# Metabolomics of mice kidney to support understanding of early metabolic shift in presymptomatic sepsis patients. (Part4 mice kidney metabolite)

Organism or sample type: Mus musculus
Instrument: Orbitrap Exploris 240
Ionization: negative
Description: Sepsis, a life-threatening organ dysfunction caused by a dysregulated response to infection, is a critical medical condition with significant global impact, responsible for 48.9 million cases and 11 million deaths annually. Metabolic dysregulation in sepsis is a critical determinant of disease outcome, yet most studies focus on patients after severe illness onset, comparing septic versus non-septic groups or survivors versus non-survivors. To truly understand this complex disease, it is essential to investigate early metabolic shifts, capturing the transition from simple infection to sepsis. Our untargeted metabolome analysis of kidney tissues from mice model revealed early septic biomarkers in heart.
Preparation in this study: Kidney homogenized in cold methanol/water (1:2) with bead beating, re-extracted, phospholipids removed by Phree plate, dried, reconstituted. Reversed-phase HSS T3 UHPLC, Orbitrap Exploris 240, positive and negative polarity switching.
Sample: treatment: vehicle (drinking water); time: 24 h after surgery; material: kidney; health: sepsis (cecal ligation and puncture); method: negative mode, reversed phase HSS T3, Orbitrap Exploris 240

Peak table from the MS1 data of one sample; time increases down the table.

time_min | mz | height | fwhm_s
5.20 | 324.120 | 7.6e4 | 3
5.21 | 571.321 | 2.9e5 | 3
5.21 | 125.873 | 2.6e5 | 11
5.21 | 373.173 | 2.2e5 | 3
5.21 | 346.162 | 1.3e5 | 3
5.21 | 197.902 | 1.3e5 | 24
5.21 | 357.225 | 1.1e5 | 3
5.21 | 385.257 | 1.0e5 | 3
5.22 | 217.866 | 2.1e5 | 15
5.22 | 320.129 | 1.4e5 | 3
5.22 | 554.295 | 9.8e4 | 3
5.22 | 157.872 | 9.0e4 | 26
5.22 | 187.861 | 8.8e4 | 13
5.22 | 172.868 | 8.6e4 | 26
5.22 | 221.843 | 7.7e4 | 15
5.23 | 160.842 | 3.6e5 | 26
5.23 | 308.125 | 3.3e5 | 3
5.23 | 402.113 | 2.3e5 | 3
5.23 | 164.836 | 1.3e5 | 26
5.23 | 324.097 | 1.3e5 | 3
5.23 | 743.348 | 1.2e5 | 3
5.23 | 329.220 | 1.1e5 | 3
5.23 | 183.848 | 1.1e5 | 26
5.23 | 484.289 | 1.1e5 | 3
5.23 | 127.040 | 9.2e4 | 3
5.23 | 730.350 | 8.6e4 | 3
5.24 | 313.971 | 4.4e5 | 3
5.24 | 162.839 | 3.6e5 | 26
5.24 | 464.113 | 3.3e5 | 3
5.24 | 287.034 | 1.8e5 | 3
5.24 | 286.026 | 1.5e5 | 3
5.24 | 275.997 | 1.4e5 | 3
5.24 | 277.005 | 9.7e4 | 3
5.24 | 289.034 | 8.5e4 | 3
5.24 | 312.982 | 8.1e4 | 3
5.24 | 389.990 | 8.1e4 | 3
5.24 | 330.036 | 7.4e4 | 3
5.25 | 371.071 | 3.7e5 | 3
5.25 | 558.290 | 2.4e5 | 3
5.25 | 266.090 | 2.1e5 | 3
5.25 | 821.907 | 1.5e5 | 3
5.25 | 374.157 | 1.3e5 | 3
5.25 | 257.078 | 1.1e5 | 3
5.25 | 293.055 | 9.3e4 | 3
5.25 | 845.376 | 9.0e4 | 3
5.27 | 281.114 | 3.3e5 | 3
5.27 | 329.183 | 1.1e5 | 3
5.27 | 725.846 | 9.0e4 | 3
5.27 | 380.146 | 7.8e4 | 3
5.28 | 229.874 | 1.8e5 | 25
5.28 | 207.837 | 9.8e4 | 13
5.29 | 215.869 | 3.3e5 | 14
5.29 | 125.873 | 3.0e5 | 4
5.29 | 221.947 | 2.6e5 | 26
5.29 | 207.931 | 2.5e5 | 26
5.29 | 283.141 | 2.1e5 | 3
5.29 | 127.870 | 2.0e5 | 12
5.29 | 239.903 | 1.4e5 | 26
5.29 | 219.845 | 1.2e5 | 14
5.29 | 211.918 | 1.1e5 | 25
5.29 | 144.923 | 1.1e5 | 3
5.29 | 205.840 | 1.0e5 | 15
5.30 | 357.961 | 5.2e5 | 3
5.30 | 375.969 | 3.5e5 | 3
5.30 | 321.985 | 3.5e5 | 3
5.30 | 359.958 | 3.3e5 | 3
5.30 | 385.997 | 2.7e5 | 3
5.30 | 429.210 | 2.3e5 | 3
5.30 | 396.026 | 2.3e5 | 3
5.30 | 377.965 | 2.0e5 | 3
5.30 | 177.957 | 1.5e5 | 23
5.30 | 331.178 | 1.4e5 | 3
5.30 | 323.982 | 1.1e5 | 3
5.30 | 365.096 | 1.1e5 | 2
5.30 | 865.423 | 1.0e5 | 3
5.30 | 387.994 | 7.9e4 | 3
5.30 | 367.990 | 7.6e4 | 3
5.31 | 332.014 | 2.5e5 | 3
5.31 | 531.222 | 2.2e5 | 3
5.31 | 385.257 | 1.6e5 | 3
5.31 | 502.155 | 1.3e5 | 2
5.31 | 407.206 | 9.8e4 | 3
5.31 | 343.198 | 8.4e4 | 3
5.31 | 155.119 | 8.4e4 | 3
5.32 | 340.005 | 4.7e5 | 3
5.32 | 530.205 | 4.1e5 | 3
5.32 | 520.177 | 3.8e5 | 3
5.32 | 431.288 | 3.1e5 | 3
5.32 | 342.002 | 2.9e5 | 3
5.32 | 352.030 | 2.5e5 | 3
5.32 | 341.013 | 2.1e5 | 3
5.32 | 315.065 | 2.1e5 | 3
5.32 | 487.279 | 2.0e5 | 3
5.32 | 400.231 | 1.8e5 | 3
5.32 | 305.036 | 1.6e5 | 3
5.32 | 359.230 | 1.5e5 | 3
5.32 | 314.057 | 1.2e5 | 3
5.32 | 343.010 | 1.1e5 | 3
5.32 | 365.147 | 8.2e4 | 3
5.32 | 320.129 | 8.2e4 | 3
5.32 | 331.109 | 8.0e4 | 3
5.32 | 329.133 | 7.8e4 | 3
5.32 | 304.028 | 7.7e4 | 3
5.32 | 358.067 | 7.7e4 | 3
5.33 | 346.162 | 3.0e5 | 3
5.33 | 478.267 | 1.8e5 | 4
5.35 | 295.094 | 3.0e5 | 3
5.35 | 397.061 | 2.9e5 | 3
5.35 | 233.013 | 2.4e5 | 3
5.35 | 357.214 | 1.8e5 | 3
5.35 | 387.189 | 1.7e5 | 5
5.35 | 277.083 | 1.5e5 | 3
5.35 | 415.184 | 1.1e5 | 3
5.35 | 449.252 | 8.5e4 | 3
5.35 | 427.991 | 8.3e4 | 3
5.35 | 344.077 | 8.0e4 | 3
5.35 | 382.994 | 8.0e4 | 3
5.36 | 290.118 | 4.0e5 | 3
5.36 | 366.167 | 2.1e5 | 3
5.36 | 316.151 | 1.7e5 | 4
5.36 | 414.983 | 1.2e5 | 3
5.36 | 791.409 | 1.1e5 | 3
5.36 | 468.294 | 1.0e5 | 3
5.36 | 131.035 | 1.0e5 | 3
5.36 | 406.123 | 7.7e4 | 2
5.37 | 475.242 | 1.5e5 | 2
5.37 | 528.225 | 1.5e5 | 3
5.37 | 206.997 | 9.1e4 | 3
5.38 | 302.066 | 4.9e5 | 3
5.38 | 419.178 | 4.2e5 | 3
5.38 | 478.162 | 1.9e5 | 3
5.38 | 330.167 | 1.9e5 | 3
5.38 | 387.225 | 1.7e5 | 3
5.38 | 465.184 | 1.2e5 | 3
5.38 | 331.162 | 1.2e5 | 4
5.39 | 390.954 | 2.6e5 | 3
5.39 | 400.983 | 2.1e5 | 3
5.39 | 411.012 | 2.1e5 | 3
5.39 | 266.089 | 2.0e5 | 3
5.39 | 392.951 | 1.5e5 | 3
5.39 | 459.930 | 1.4e5 | 3
5.39 | 301.131 | 1.3e5 | 3
5.39 | 469.958 | 1.1e5 | 3
5.39 | 329.085 | 1.1e5 | 3
5.39 | 479.988 | 1.1e5 | 3
5.39 | 134.047 | 8.8e4 | 3
5.39 | 461.926 | 7.8e4 | 3
5.40 | 373.221 | 1.6e5 | 3
5.40 | 395.157 | 1.3e5 | 3
5.40 | 371.071 | 1.2e5 | 3
5.40 | 257.078 | 8.9e4 | 2
5.41 | 397.061 | 3.5e5 | 3
5.41 | 336.859 | 1.7e5 | 26
5.42 | 360.177 | 1.1e5 | 3
5.42 | 373.173 | 7.5e4 | 7
5.43 | 389.984 | 3.7e5 | 3
5.43 | 144.067 | 2.9e5 | 3
5.43 | 400.013 | 2.8e5 | 3
5.43 | 410.042 | 2.4e5 | 3
5.43 | 221.093 | 1.1e5 | 3
5.43 | 379.112 | 9.5e4 | 3
5.43 | 288.989 | 8.2e4 | 3
5.43 | 387.189 | 7.5e4 | 4
5.45 | 233.097 | 5.3e5 | 3
5.45 | 357.961 | 2.9e5 | 3
5.45 | 389.187 | 2.9e5 | 3
5.45 | 359.958 | 1.9e5 | 3
5.45 | 321.985 | 1.8e5 | 3
5.45 | 414.247 | 1.1e5 | 3
5.45 | 332.014 | 1.1e5 | 3
5.45 | 332.146 | 1.0e5 | 5
5.45 | 185.845 | 7.7e4 | 12
5.46 | 316.188 | 5.4e5 | 4
5.46 | 336.157 | 4.6e5 | 3
5.46 | 274.141 | 2.1e5 | 3
5.46 | 388.173 | 2.0e5 | 3
5.46 | 446.139 | 1.6e5 | 3
5.46 | 368.123 | 1.1e5 | 3
5.46 | 430.181 | 1.1e5 | 4
5.46 | 502.242 | 9.8e4 | 3
5.47 | 549.305 | 2.7e5 | 3
5.47 | 180.900 | 1.5e5 | 25
5.47 | 155.874 | 1.3e5 | 26
5.47 | 450.150 | 1.2e5 | 3
5.47 | 379.199 | 1.0e5 | 3
5.47 | 787.378 | 8.9e4 | 3
5.47 | 259.130 | 8.3e4 | 7
5.48 | 136.910 | 1.7e5 | 25
5.48 | 126.881 | 1.7e5 | 26
5.48 | 170.871 | 1.3e5 | 26
5.48 | 180.973 | 1.2e5 | 26
5.48 | 128.878 | 1.0e5 | 26
5.48 | 527.368 | 1.0e5 | 3
5.48 | 359.182 | 1.0e5 | 3
5.49 | 338.184 | 1.3e5 | 3
5.49 | 499.705 | 1.3e5 | 3
5.49 | 329.220 | 1.2e5 | 3
5.49 | 346.162 | 8.9e4 | 3
5.50 | 286.177 | 4.6e5 | 3
5.50 | 558.161 | 2.9e5 | 3
5.50 | 308.125 | 2.1e5 | 3
5.50 | 340.128 | 1.9e5 | 3
5.50 | 307.016 | 1.8e5 | 4
5.50 | 204.981 | 1.4e5 | 3
5.50 | 386.118 | 1.4e5 | 3
5.50 | 275.125 | 1.3e5 | 3
5.50 | 363.050 | 9.9e4 | 3
5.50 | 416.129 | 8.7e4 | 3
5.50 | 338.113 | 8.4e4 | 3
5.50 | 321.001 | 8.2e4 | 3
5.50 | 322.154 | 7.9e4 | 3
5.50 | 376.011 | 7.8e4 | 3
5.50 | 385.032 | 7.5e4 | 3
5.51 | 89.024 | 5.4e5 | 5
5.51 | 308.024 | 5.0e5 | 4
5.51 | 352.101 | 5.0e5 | 3
5.51 | 394.162 | 3.7e5 | 3
5.51 | 297.995 | 3.6e5 | 4
5.51 | 435.147 | 3.4e5 | 3
5.51 | 318.167 | 3.4e5 | 3
5.51 | 434.139 | 2.6e5 | 3
5.51 | 337.128 | 2.5e5 | 2
5.51 | 360.178 | 2.4e5 | 3
5.51 | 513.163 | 2.0e5 | 3
5.51 | 188.093 | 1.9e5 | 3
5.51 | 288.156 | 1.6e5 | 5
5.51 | 512.156 | 1.3e5 | 3
5.51 | 685.285 | 1.2e5 | 3
5.51 | 330.167 | 1.2e5 | 3
5.51 | 326.060 | 1.2e5 | 3
5.51 | 161.046 | 8.3e4 | 7
5.51 | 386.040 | 7.7e4 | 3
5.52 | 461.220 | 5.3e5 | 3
5.52 | 414.212 | 4.9e5 | 3
5.52 | 443.161 | 4.8e5 | 3
5.52 | 571.292 | 4.6e5 | 3
5.52 | 202.079 | 4.0e5 | 8
5.52 | 359.055 | 4.0e5 | 3
5.52 | 304.079 | 3.7e5 | 3
5.52 | 640.253 | 3.1e5 | 3
5.52 | 616.290 | 3.0e5 | 3
5.52 | 475.983 | 2.8e5 | 4
5.52 | 273.055 | 2.5e5 | 4
5.52 | 489.167 | 2.4e5 | 3
5.52 | 400.179 | 2.2e5 | 3
5.52 | 255.044 | 2.1e5 | 3
5.52 | 442.173 | 2.0e5 | 3
5.52 | 447.177 | 2.0e5 | 3
5.52 | 154.089 | 1.9e5 | 3
5.52 | 171.116 | 1.8e5 | 3
5.52 | 129.019 | 1.6e5 | 3
5.52 | 357.214 | 1.2e5 | 3
5.52 | 536.224 | 1.2e5 | 3
5.52 | 240.109 | 1.2e5 | 3
5.52 | 503.101 | 1.0e5 | 3
5.52 | 488.178 | 8.3e4 | 3
5.52 | 302.080 | 8.0e4 | 3
5.54 | 357.226 | 5.3e5 | 3
5.54 | 297.122 | 3.0e5 | 3
5.54 | 310.118 | 2.8e5 | 3
5.54 | 261.146 | 2.5e5 | 3
5.54 | 386.005 | 2.5e5 | 3
5.54 | 375.138 | 2.0e5 | 3
5.54 | 375.977 | 1.4e5 | 3
5.54 | 388.134 | 1.3e5 | 3
5.54 | 407.194 | 1.0e5 | 2
5.54 | 405.073 | 1.0e5 | 3
5.54 | 299.119 | 9.7e4 | 3
5.54 | 717.407 | 9.5e4 | 3
5.54 | 316.038 | 8.9e4 | 3
5.54 | 263.026 | 8.7e4 | 3
5.55 | 388.174 | 2.4e5 | 4
5.55 | 435.111 | 1.7e5 | 2
5.55 | 375.188 | 1.7e5 | 3
5.55 | 392.128 | 1.6e5 | 2
5.55 | 505.079 | 1.5e5 | 2
5.55 | 563.242 | 1.4e5 | 2
5.55 | 426.090 | 1.3e5 | 2
5.55 | 402.149 | 1.2e5 | 7
5.56 | 601.197 | 5.2e5 | 2
5.56 | 274.141 | 4.3e5 | 4
5.56 | 168.030 | 4.0e5 | 3
5.56 | 555.191 | 2.5e5 | 2
5.56 | 324.133 | 2.1e5 | 5
5.56 | 362.139 | 2.0e5 | 3
5.56 | 316.151 | 1.8e5 | 6
5.56 | 453.170 | 1.7e5 | 3
5.56 | 376.155 | 1.4e5 | 3
5.56 | 301.152 | 1.3e5 | 5
5.56 | 406.162 | 1.3e5 | 3
5.56 | 427.097 | 1.1e5 | 3
5.56 | 366.130 | 8.1e4 | 3
5.56 | 401.215 | 7.7e4 | 3
5.56 | 472.289 | 7.6e4 | 3
5.57 | 564.193 | 5.5e5 | 3
5.57 | 289.944 | 4.6e5 | 4
5.57 | 345.178 | 4.5e5 | 3
5.57 | 720.270 | 4.3e5 | 3
5.57 | 232.931 | 4.1e5 | 3
5.57 | 583.118 | 3.8e5 | 3
5.57 | 188.942 | 3.5e5 | 3
5.57 | 497.063 | 2.9e5 | 3
5.57 | 470.079 | 2.9e5 | 2
5.57 | 459.171 | 2.9e5 | 3
5.57 | 318.167 | 2.8e5 | 3
5.57 | 351.143 | 2.6e5 | 3
5.57 | 426.072 | 2.2e5 | 4
5.57 | 432.225 | 2.2e5 | 3
5.57 | 587.007 | 2.1e5 | 3
5.57 | 157.931 | 2.0e5 | 3
5.57 | 229.937 | 1.9e5 | 3
5.57 | 387.224 | 1.9e5 | 3
5.57 | 315.167 | 1.9e5 | 3
5.57 | 143.952 | 1.7e5 | 3
5.57 | 452.228 | 1.7e5 | 3
5.57 | 213.124 | 1.6e5 | 8
5.57 | 185.947 | 1.5e5 | 5
5.57 | 399.114 | 1.4e5 | 3
5.57 | 391.184 | 1.3e5 | 4
5.57 | 294.030 | 1.3e5 | 3
5.57 | 822.413 | 1.2e5 | 3
5.57 | 175.942 | 1.2e5 | 4
5.57 | 117.056 | 1.2e5 | 3
5.57 | 427.078 | 1.1e5 | 3
5.57 | 365.159 | 1.1e5 | 3
5.57 | 254.976 | 1.0e5 | 5
5.57 | 191.020 | 9.9e4 | 3
5.57 | 472.076 | 9.4e4 | 3
5.57 | 141.936 | 8.7e4 | 3
5.57 | 299.919 | 8.6e4 | 70
5.57 | 437.084 | 8.2e4 | 2
5.57 | 189.940 | 8.2e4 | 3
5.57 | 186.934 | 7.9e4 | 5
5.57 | 299.936 | 7.9e4 | 4
5.57 | 851.900 | 7.5e4 | 3
5.58 | 384.078 | 4.5e5 | 4
5.58 | 302.172 | 3.7e5 | 3
5.58 | 418.039 | 3.4e5 | 4
5.58 | 467.933 | 2.9e5 | 5
5.58 | 661.134 | 2.7e5 | 3
5.58 | 304.134 | 2.0e5 | 2
5.58 | 383.116 | 1.8e5 | 3
5.58 | 346.162 | 1.6e5 | 4
5.58 | 318.010 | 1.5e5 | 4
5.58 | 343.198 | 1.4e5 | 3
5.58 | 403.184 | 1.2e5 | 4
5.58 | 420.034 | 1.2e5 | 4
5.58 | 332.146 | 1.1e5 | 3
5.58 | 395.170 | 1.1e5 | 3
5.58 | 377.989 | 7.6e4 | 5
5.58 | 374.049 | 7.5e4 | 4
5.59 | 408.177 | 4.2e5 | 3
5.59 | 495.232 | 4.1e5 | 3
5.59 | 265.004 | 3.9e5 | 5
5.59 | 501.080 | 2.7e5 | 3
5.59 | 361.105 | 2.7e5 | 3
5.59 | 302.136 | 2.5e5 | 3
5.59 | 676.188 | 2.4e5 | 3
5.59 | 542.061 | 2.1e5 | 4
5.59 | 359.193 | 1.7e5 | 3
5.59 | 359.230 | 1.7e5 | 3
5.59 | 496.055 | 1.6e5 | 5
5.59 | 312.951 | 9.6e4 | 5
5.59 | 506.264 | 9.1e4 | 2
5.59 | 337.008 | 8.6e4 | 3
5.59 | 592.284 | 7.9e4 | 3
5.59 | 388.040 | 7.8e4 | 3
5.59 | 367.960 | 7.6e4 | 5
5.60 | 392.035 | 3.9e5 | 3
5.60 | 606.307 | 2.5e5 | 3
5.60 | 382.006 | 2.0e5 | 3
5.60 | 622.288 | 9.2e4 | 3
5.60 | 354.999 | 8.9e4 | 4
5.60 | 641.377 | 8.4e4 | 3
5.61 | 400.170 | 3.3e5 | 3
5.61 | 468.187 | 2.6e5 | 3
5.61 | 540.316 | 1.6e5 | 3
5.61 | 298.966 | 1.5e5 | 3
5.61 | 546.203 | 1.5e5 | 3
5.61 | 188.986 | 1.2e5 | 3
5.61 | 432.210 | 1.2e5 | 3
5.61 | 322.154 | 1.1e5 | 3
5.61 | 371.977 | 1.1e5 | 3
5.61 | 376.981 | 9.4e4 | 5
5.61 | 452.192 | 9.0e4 | 2
5.62 | 135.902 | 5.2e5 | 5
5.62 | 225.897 | 4.4e5 | 11
5.62 | 221.947 | 3.0e5 | 11
5.62 | 304.097 | 2.5e5 | 3
5.62 | 125.873 | 1.9e5 | 5
5.62 | 207.931 | 1.8e5 | 11
5.62 | 215.869 | 1.7e5 | 11
5.62 | 137.899 | 1.6e5 | 11
5.62 | 604.287 | 1.4e5 | 3
5.62 | 127.870 | 1.2e5 | 5
5.62 | 407.230 | 1.0e5 | 5
5.62 | 670.827 | 9.9e4 | 3
5.62 | 101.941 | 9.7e4 | 12
5.62 | 211.918 | 9.0e4 | 11
5.62 | 373.173 | 8.7e4 | 3
